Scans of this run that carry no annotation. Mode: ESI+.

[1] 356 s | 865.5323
strong (>30%): 80.9482 437.2595 473.2416 474.2452
medium (5-30%): 357.2786 404.1647 425.1959 438.2597 475.2361 476.2340

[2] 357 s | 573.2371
strong (>30%): 437.2654
medium (5-30%): 129.1019 178.0480 185.0433 188.1276 350.9021 413.1761 437.0297 438.2653 505.2565

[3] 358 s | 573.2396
strong (>30%): 437.2729 438.2704
medium (5-30%): 181.0631 431.2316 480.2375 495.1413 505.2531 506.2354 507.2465 509.2405

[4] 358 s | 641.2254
strong (>30%): 437.2651 438.2644 505.2451 573.2365
medium (5-30%): 80.9478 357.2779 395.2246 506.2584 553.7701 571.2441

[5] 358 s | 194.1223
strong (>30%): 107.0499 135.0430
medium (5-30%): 108.0526 123.9643 136.0466 137.1543 194.1210

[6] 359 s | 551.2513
strong (>30%): 437.2621
medium (5-30%): 292.1363 347.2540 433.2998 438.2674 439.2729 491.2631 495.2224 505.2518 506.2576

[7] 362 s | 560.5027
strong (>30%): 560.4960
medium (5-30%): 136.0051 169.0924 173.1268 220.9044 220.9285 225.1617 288.9132 297.0039 380.8380

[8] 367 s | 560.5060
strong (>30%): 560.5016
medium (5-30%): 130.1582 216.9204 220.9356 288.8473 288.9224 361.3252 379.1695 499.2642 557.3857

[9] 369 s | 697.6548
strong (>30%): 226.9529 360.3243
medium (5-30%): 158.9642 221.9401 261.1595 437.1949 515.0484 530.8645 560.5185 561.5045

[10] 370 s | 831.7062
strong (>30%): 184.0716
medium (5-30%): 128.9548 148.9581 158.9624 185.0748 200.9569 226.9495 304.9021 623.7885 742.6987

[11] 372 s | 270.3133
strong (>30%): 186.2242 270.3152
medium (5-30%): 101.1140 254.2440

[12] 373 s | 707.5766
strong (>30%): 184.0702 566.5515
medium (5-30%): 90.9786 158.9632 185.0800 268.3068 340.3307 436.8912 567.5558 568.5636

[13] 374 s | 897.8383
strong (>30%): 226.9559 560.5038 561.5079
medium (5-30%): 200.9525 221.1029 352.9178 420.9106 514.8964 556.8638 752.7672

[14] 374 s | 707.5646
strong (>30%): 566.5509
medium (5-30%): 124.9988 184.0758 204.0948 226.9521 340.3242 453.2529 548.5366 550.5473 567.5557

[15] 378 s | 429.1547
strong (>30%): 90.9774 158.9641 311.2960
medium (5-30%): 91.9786 101.0699 184.8892 226.9536 311.0450 312.2946 341.9263

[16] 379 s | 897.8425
strong (>30%): 560.5008 561.5015
medium (5-30%): 90.9780 158.9637 226.9498 352.9153 362.9232 378.9125 562.5068
weak (<5%): 556.8486

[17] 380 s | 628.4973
strong (>30%): 560.5021 561.5099
medium (5-30%): 200.9485 216.9371 226.9499 264.9282 405.1987 560.3135 562.5224 563.2287

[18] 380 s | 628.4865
strong (>30%): 560.5038
medium (5-30%): 130.9729 200.9534 216.9250 218.9052 223.1135 384.0137 561.5096 562.5009 625.0486

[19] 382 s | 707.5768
strong (>30%): 184.0732 566.5506 567.5565
medium (5-30%): 90.9785 185.0758 200.9507 280.2979 340.3169 548.5413 568.5562

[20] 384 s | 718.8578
strong (>30%): 174.9532 184.0723
medium (5-30%): 116.0745 185.0774 200.9478 242.9364 310.9299 378.9161 411.3317 472.0417

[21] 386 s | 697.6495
strong (>30%): 360.3253 560.5012 561.4993
medium (5-30%): 80.9504 184.0749 226.9539 361.3248 407.2686 562.5026 694.6260

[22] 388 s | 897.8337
strong (>30%): 560.5001 561.5031
medium (5-30%): 90.9786 226.9491
weak (<5%): 158.9662 200.9550 352.9132 420.9033 556.8812 562.4984

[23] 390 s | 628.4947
strong (>30%): 560.5016 561.5112
medium (5-30%): 82.9445 90.9760 291.2328
weak (<5%): 179.1079 226.9514 252.8731 283.2844 375.2544

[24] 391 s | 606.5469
strong (>30%): 200.9524 606.5450
medium (5-30%): 122.9482 128.9506 150.0900 257.2127 264.9290 306.2457 374.2782 469.0026

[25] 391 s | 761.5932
strong (>30%): 184.0739
medium (5-30%): 90.9784 125.0004 158.9629 185.0803 200.9517 216.9402 226.9524 560.4995
weak (<5%): 420.8946

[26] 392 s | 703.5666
strong (>30%): 184.0729 226.9517 566.5490
medium (5-30%): 365.1396 548.5453 560.5042 561.5015 564.5355 567.5571
weak (<5%): 340.3176

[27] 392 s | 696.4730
strong (>30%): 360.3231 560.5021
medium (5-30%): 226.9471 352.8974 355.1135 361.3226 561.5036 562.4973 640.4644 694.6351

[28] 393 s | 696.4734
strong (>30%): 360.3230 560.4989 561.5051 694.6264
medium (5-30%): 308.3044 361.3226 552.5407 560.5617 562.5128 693.4684

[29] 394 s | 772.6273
strong (>30%): 184.0721 226.9512 264.2693
medium (5-30%): 265.2725 328.3179 437.1963 438.2024 562.5535 575.5559 769.6670

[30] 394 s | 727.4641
strong (>30%): 184.0740 226.9517 542.4930 686.5084
medium (5-30%): 120.9865 223.9224 543.4885 560.4907 588.5182 606.5427

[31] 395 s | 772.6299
strong (>30%): 184.0731 264.2679
medium (5-30%): 226.9515 252.2710 265.2701 437.1905 562.5659 574.5670 575.5573 593.5787

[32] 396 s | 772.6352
strong (>30%): 184.0737 226.9500 264.2691
medium (5-30%): 265.2697 362.9269 437.1958 562.5643 574.5495 592.5674 754.6214

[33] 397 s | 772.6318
strong (>30%): 184.0726 264.2701
medium (5-30%): 158.9647 226.9510 265.2740 362.9232 437.1977 562.5502 574.5510 575.5617

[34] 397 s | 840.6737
strong (>30%): 184.0733 226.9513 362.9243 654.6155 656.5947 778.6093 780.5875 781.5924
medium (5-30%): 430.9058 657.5921

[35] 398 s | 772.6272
strong (>30%): 184.0738 264.2690
medium (5-30%): 226.9489 252.2656 265.2700 282.2787 574.5527 575.5583 592.5661 593.5768

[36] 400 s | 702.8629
strong (>30%): 184.0731 566.5535
medium (5-30%): 124.9998 158.9654 185.0752 226.9494 340.3176
weak (<5%): 90.9758 200.9566 548.5372

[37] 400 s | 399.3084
strong (>30%): 399.3061
medium (5-30%): 123.0862 265.2776 283.2694 286.8358 309.2068 357.1454 379.3138 397.1905 397.4099

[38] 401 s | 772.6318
strong (>30%): 184.0731 264.2701
medium (5-30%): 226.9496 252.2678 265.2713 282.2779 574.5547 575.5604 576.5708 592.5630

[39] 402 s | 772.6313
strong (>30%): 184.0726 264.2674
medium (5-30%): 226.9555 252.2673 265.2725 282.2799 562.5502 574.5581 575.5607 592.5703

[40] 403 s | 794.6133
strong (>30%): 794.6119
medium (5-30%): 226.9519
weak (<5%): 146.9799 184.0746 185.0770 264.2676 320.8677 388.8406 606.5522 613.4745

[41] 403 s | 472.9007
strong (>30%): 200.9544
medium (5-30%): 132.9859 158.9615 259.2446 325.1302 415.3177 431.1574 470.2974 470.3743 471.3004

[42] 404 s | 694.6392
strong (>30%): 560.5015 694.6307
medium (5-30%): 90.9786 158.9614 216.9202 226.9487 352.9007 360.3206 552.5343 561.5115

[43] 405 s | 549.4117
strong (>30%): 549.4059
medium (5-30%): 111.1150 127.1124 282.2798 314.1942 344.2298 383.3040 439.3805 446.3186 528.4810

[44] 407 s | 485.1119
strong (>30%): 485.1113
medium (5-30%): 131.1669 158.9621 225.0468 226.8741 284.2584 311.3010 312.2951 409.2184 437.2571

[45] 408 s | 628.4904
strong (>30%): 560.5035 561.5028
medium (5-30%): 562.5115
weak (<5%): 181.0773 186.1271 200.9498 210.0484 487.1089 626.3982 626.6656

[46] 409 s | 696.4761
strong (>30%): 560.5021 561.5031 694.6306
medium (5-30%): 200.9530 216.9239 562.5110
weak (<5%): 97.0991 226.9512 231.0679 352.9099

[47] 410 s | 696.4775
strong (>30%): 560.5008 561.5037 694.6268
medium (5-30%): 90.9768 158.9635 200.9518 226.9483 552.5291 562.5138 694.9476

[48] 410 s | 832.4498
strong (>30%): 184.0723
medium (5-30%): 90.9782 158.9641 185.0749 226.9504
weak (<5%): 124.9998 216.9220 227.9542 560.5051

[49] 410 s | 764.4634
strong (>30%): 90.9769 158.9656 184.0736 226.9517
medium (5-30%): 159.9672 227.9520 352.9095 354.8979 437.2051 560.5143

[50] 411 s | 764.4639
strong (>30%): 90.9773 158.9642 184.0748
medium (5-30%): 83.0609 185.0786 218.9209 226.9530 352.9128 560.4982 562.5085

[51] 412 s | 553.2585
strong (>30%): 264.2691 551.6288 553.2578
medium (5-30%): 90.9760 253.2781 283.2588 420.8046 550.3539 550.6335
weak (<5%): 235.0262

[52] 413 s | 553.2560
strong (>30%): 553.2547
medium (5-30%): 252.2675 264.2706 419.1819 550.6252 551.6311
weak (<5%): 229.0874 282.2760 420.1824 551.3495

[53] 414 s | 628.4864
strong (>30%): 560.5012 561.5041
medium (5-30%): 562.5075 626.6592
weak (<5%): 101.0715 158.9634 200.9524 218.9233 252.1918 495.3092

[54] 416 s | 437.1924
strong (>30%): 437.1951
medium (5-30%): 83.0640 95.0873 184.8886 207.1029 252.8759 302.2019 358.2875 435.2764
weak (<5%): 262.8588

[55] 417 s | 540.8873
strong (>30%): 264.2688
medium (5-30%): 200.9530 252.2686 256.2628 265.2723 282.2796 311.2944
weak (<5%): 283.2785 284.2950 520.5062

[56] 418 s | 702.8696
strong (>30%): 184.0731 226.9507
medium (5-30%): 90.9775 158.9638 227.9553 362.9203 430.9113 437.2046 561.5048 699.5150

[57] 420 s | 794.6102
strong (>30%): 794.6099
weak (<5%): 90.9764 158.9626 184.0737 216.9244 226.9538 264.2686 320.8651 560.5041 791.6993

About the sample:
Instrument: maXis
Study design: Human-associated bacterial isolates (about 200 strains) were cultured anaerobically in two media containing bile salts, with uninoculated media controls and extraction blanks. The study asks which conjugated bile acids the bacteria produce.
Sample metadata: method: polar C18 reverse phase, positive ESI, maXis Q-ToF; time: 72 h anaerobic incubation; strain: Prevotella disiens DNF00882; medium: fecal culture medium with bile salts; run type: medium control; extract: methanol
Data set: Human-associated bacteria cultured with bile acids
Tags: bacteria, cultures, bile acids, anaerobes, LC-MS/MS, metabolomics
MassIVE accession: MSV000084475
